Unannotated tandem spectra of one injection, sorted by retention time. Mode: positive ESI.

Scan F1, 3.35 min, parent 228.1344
181.076	100
199.087	59
154.066	47
182.079	23
200.089	11
155.067	6
153.059	5
145.066	4
209.072	4
127.053	4
128.052	3
180.068	3
126.053	3
179.060	3

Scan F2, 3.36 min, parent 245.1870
170.097	100
182.096	51
168.082	50
146.117	38
167.073	35
172.111	33
156.081	28
144.081	26
228.097	26
155.069	24
198.112	22
171.102	21
122.023	20
139.056	19

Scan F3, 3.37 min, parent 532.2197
473.148	100
474.146	28
185.128	20
110.072	16
532.217	15
213.160	14
143.118	13
215.140	13
114.102	13
275.091	12
157.133	11
325.108	10
171.115	10
201.125	10

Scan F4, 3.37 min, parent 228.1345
181.077	100
199.086	56
154.066	39
182.081	15
155.065	7
200.090	7
179.062	5
180.067	5
153.056	4
129.069	3
105.072	3
212.062	3
132.094	3
147.119	3

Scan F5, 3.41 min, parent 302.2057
143.119	100
266.176	20
112.078	16
100.075	14
132.099	13
171.117	12
140.072	10
166.125	10
144.122	9
184.128	9
210.101	9
130.066	8
256.103	8
120.080	8

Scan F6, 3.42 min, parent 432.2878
133.088	100
227.106	52
177.114	46
415.259	14
221.140	9
205.093	8
371.231	6
134.091	5
131.071	4
416.263	4
178.117	4
89.060	4
175.098	3
183.080	3

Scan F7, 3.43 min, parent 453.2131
453.215	100
345.230	5
120.081	4
156.077	4
227.104	4
177.114	4
235.091	3
229.153	3
249.118	3
296.156	3
171.114	3
196.102	3
451.160	3
451.217	3

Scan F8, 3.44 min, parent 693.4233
279.173	100
120.083	78
280.176	16
121.086	9
133.087	9
415.257	8
233.166	7
132.104	5
177.114	5
281.177	4
416.261	3
103.056	3
261.158	3
234.171	2

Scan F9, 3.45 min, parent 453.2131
453.217	100
451.219	80
393.212	25
110.072	7
120.084	7
394.216	6
152.109	6
121.083	5
136.075	5
166.089	5
161.067	5
227.108	4
113.073	4
155.089	4

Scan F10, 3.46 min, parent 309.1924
136.075	100
110.074	79
241.074	69
107.051	68
147.053	68
307.199	67
204.112	62
96.046	61
134.064	61
202.090	61
261.159	57
188.076	56
201.061	53
222.157	53

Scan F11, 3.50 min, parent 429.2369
133.087	100
103.041	56
177.112	56
143.118	16
415.256	15
131.072	15
237.127	14
171.114	14
221.140	13
197.133	13
136.077	13
229.153	12
120.083	11
169.135	11

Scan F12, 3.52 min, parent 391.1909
391.190	100
273.126	47
291.137	25
136.077	23
173.073	13
274.129	10
245.129	9
292.140	6
191.081	4
101.062	4
227.119	4
246.127	4
128.108	3
235.145	3

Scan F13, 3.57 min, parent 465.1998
465.199	100
407.194	45
408.196	9
349.185	7
136.078	7
229.155	5
120.082	4
129.105	3
229.125	3
207.119	3
159.084	3
323.155	2
205.095	2
305.174	2

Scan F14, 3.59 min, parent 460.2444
177.114	100
133.086	98
217.081	95
103.040	92
136.077	77
201.125	67
129.104	61
189.088	54
110.072	52
227.176	51
229.118	51
171.075	45
147.105	41
116.072	39

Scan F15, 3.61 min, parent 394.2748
206.156	100
121.103	87
150.093	56
136.077	34
98.063	28
124.078	23
235.144	15
392.183	14
209.132	14
227.102	14
120.082	13
151.095	13
110.073	12
135.097	11

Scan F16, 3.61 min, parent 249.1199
145.019	100
233.072	84
189.045	80
207.056	77
163.029	63
161.067	59
100.992	43
205.093	42
249.118	41
139.054	35
227.107	35
183.079	35
174.073	18
126.046	17

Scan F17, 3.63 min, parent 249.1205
145.019	100
233.073	89
207.057	78
189.044	76
163.029	76
161.066	56
139.053	55
249.121	44
227.108	41
205.093	35
100.993	32
183.080	31
181.041	27
174.074	21

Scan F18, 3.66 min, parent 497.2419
495.247	100
497.246	39
437.242	23
438.247	6
136.079	4
439.247	3
249.121	2
181.061	2
427.281	2
285.024	2
169.098	2
437.310	2
120.082	2
263.144	2

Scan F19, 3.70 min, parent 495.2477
495.248	100
437.242	25
438.246	6
493.231	3
120.080	2
439.244	2
235.107	1
173.130	1
136.076	1
121.087	1
215.142	1
393.215	1
287.147	1
129.105	1

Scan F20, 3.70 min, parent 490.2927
103.041	100
133.087	38
177.114	21
120.083	19
229.153	15
175.097	15
131.071	14
136.077	13
147.068	13
201.123	12
219.153	11
195.115	11
191.095	10
217.084	10

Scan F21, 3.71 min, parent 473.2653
133.088	100
177.113	52
459.282	24
103.040	17
203.103	13
136.077	13
120.080	13
231.106	9
171.114	9
175.092	9
221.142	9
254.122	9
220.146	9
102.055	8

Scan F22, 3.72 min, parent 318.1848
159.092	100
188.074	98
144.080	67
136.077	65
164.073	57
146.061	48
170.062	43
132.083	35
160.097	30
130.065	26
189.074	23
110.072	21
120.082	20
131.091	18

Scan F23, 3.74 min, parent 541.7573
187.109	100
209.107	92
110.072	77
243.133	72
136.079	72
187.145	71
540.234	69
229.157	67
155.072	66
185.164	59
397.290	57
215.139	53
227.176	52
199.183	49

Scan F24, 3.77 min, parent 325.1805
164.073	100
136.077	73
182.082	15
165.079	13
124.078	12
137.082	8
270.121	5
126.093	5
120.083	4
180.104	4
307.138	4
183.084	4
217.083	4
130.089	4

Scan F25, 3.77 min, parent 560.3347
133.088	100
177.113	77
557.234	64
558.234	39
503.314	38
136.079	29
271.131	25
399.082	25
201.128	22
244.127	22
284.092	20
221.138	18
513.210	18
469.171	17

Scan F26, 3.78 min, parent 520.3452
133.088	100
177.115	51
271.135	44
503.315	14
221.142	10
134.092	7
175.099	5
249.121	5
504.318	4
178.117	4
265.168	3
131.073	3
309.196	3
459.286	3

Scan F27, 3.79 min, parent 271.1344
233.073	100
189.046	89
145.019	88
207.056	81
163.030	71
251.083	68
271.134	66
161.066	51
249.122	50
139.053	38
227.108	31
183.080	31
100.993	25
205.094	24

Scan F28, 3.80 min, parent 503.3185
133.088	100
177.114	43
147.119	18
232.173	15
134.091	10
176.109	9
150.093	8
209.130	5
221.141	5
175.098	5
235.147	5
131.074	4
124.077	4
178.116	4

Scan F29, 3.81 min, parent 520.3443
133.088	100
177.114	53
503.314	15
221.141	12
134.091	6
175.099	5
178.117	5
504.319	5
131.072	4
271.133	3
265.168	3
89.062	2
309.196	2
239.152	2

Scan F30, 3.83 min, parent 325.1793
136.077	100
164.073	66
182.083	37
126.093	32
137.061	26
165.057	25
137.080	10
120.082	7
250.116	7
165.001	7
183.087	6
292.124	6
200.094	6
222.116	6

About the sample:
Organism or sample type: Homo sapiens
Instrument: maXis
Study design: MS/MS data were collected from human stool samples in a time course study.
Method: maXis instrument, MS/MS
Material: stool
Project: Human Stool Study from Human Stool
Accession: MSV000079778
